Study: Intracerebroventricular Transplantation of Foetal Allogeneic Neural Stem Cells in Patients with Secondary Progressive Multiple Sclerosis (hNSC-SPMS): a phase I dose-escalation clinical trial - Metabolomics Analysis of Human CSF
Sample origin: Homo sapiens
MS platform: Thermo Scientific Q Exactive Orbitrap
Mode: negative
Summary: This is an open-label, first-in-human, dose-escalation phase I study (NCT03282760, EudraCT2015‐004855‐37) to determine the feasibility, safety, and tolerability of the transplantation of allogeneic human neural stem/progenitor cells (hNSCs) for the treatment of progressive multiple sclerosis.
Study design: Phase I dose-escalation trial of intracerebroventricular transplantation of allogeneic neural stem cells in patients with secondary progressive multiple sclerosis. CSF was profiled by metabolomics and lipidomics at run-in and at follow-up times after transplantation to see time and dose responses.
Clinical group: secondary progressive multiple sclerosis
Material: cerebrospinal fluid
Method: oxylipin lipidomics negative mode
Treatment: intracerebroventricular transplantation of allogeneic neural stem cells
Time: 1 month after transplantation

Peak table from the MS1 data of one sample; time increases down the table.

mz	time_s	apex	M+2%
298.954	135	3.3e4	-
337.961	135	2.7e4	-
357.156	135	2.3e4	-
339.956	135	2.6e5	-
535.997	135	2.5e5	25
277.016	135	2.0e5	-
242.038	135	2.0e5	-
226.007	135	1.7e5	-
243.036	135	1.4e5	-
287.045	135	1.4e5	-
340.965	135	1.2e5	-
227.004	135	1.1e5	-
485.978	135	9.9e4	-
279.013	135	9.7e4	-
222.680	135	9.1e4	-
240.064	135	7.1e4	-
343.962	135	7.0e4	-
459.999	135	6.1e4	-
296.959	135	5.5e4	-
309.014	135	5.5e4	-
183.102	135	4.7e4	-
330.926	135	4.7e4	-
330.936	135	4.6e4	-
285.003	135	4.4e4	-
383.983	135	4.1e4	-
331.009	135	4.0e4	-
573.109	135	3.4e4	-
389.939	135	3.4e4	-
333.933	135	3.2e4	-
294.959	135	3.1e4	-
756.074	135	2.8e4	-
375.933	135	2.7e4	-
143.034	135	2.4e4	-
153.055	135	2.3e4	-
327.932	135	2.3e4	-
150.982	135	2.2e4	-
281.139	135	2.2e4	-
331.924	136	1.4e5	-
365.904	136	1.1e5	64
311.003	136	1.0e5	-
291.016	136	6.0e4	-
179.936	136	4.2e4	-
278.015	136	3.2e4	-
189.956	136	2.8e4	-
171.946	136	2.7e4	-
145.966	136	2.4e4	-
156.958	136	2.2e4	-
332.934	136	2.1e4	-
180.973	136	1.1e5	-
148.979	137	3.5e4	-
199.022	137	2.7e4	-
343.176	137	2.1e4	-
171.102	137	2.8e5	-
273.135	137	3.9e4	-
166.923	137	3.5e4	-
223.376	137	3.4e4	-
175.959	137	3.2e4	-
113.060	137	2.0e4	-
239.090	137	3.9e4	-
150.001	137	3.5e4	-
209.094	137	3.0e4	-
329.901	137	2.1e4	-
245.140	138	3.9e4	-
231.967	138	2.8e4	-
313.166	138	2.5e4	-
149.060	138	2.6e4	-
498.094	139	6.7e4	-
153.091	139	3.8e4	-
361.024	139	1.1e5	29
387.961	139	7.1e4	-
351.131	139	5.8e4	-
395.992	139	5.3e4	-
551.148	139	5.1e4	-
576.116	139	4.6e4	-
323.054	139	3.6e4	-
350.995	139	3.5e4	-
192.066	139	2.9e4	-
612.093	139	2.8e4	-
474.009	139	2.5e4	-
315.084	139	2.3e4	-
377.068	139	2.3e4	-
421.940	139	2.2e4	-
305.089	139	2.2e4	-
355.224	139	2.2e4	-
480.059	139	2.1e4	-
297.075	140	2.5e5	42
406.021	140	1.2e5	-
385.964	140	1.0e5	-
506.037	140	7.5e4	-
145.086	140	6.8e4	-
364.022	140	6.5e4	-
150.988	140	6.4e4	-
303.145	140	4.3e4	-
405.192	140	4.1e4	-
259.083	140	3.9e4	-
500.090	140	3.7e4	-
404.042	140	3.6e4	-
341.065	140	3.5e4	-
283.155	140	3.2e4	-
329.074	140	2.8e4	-
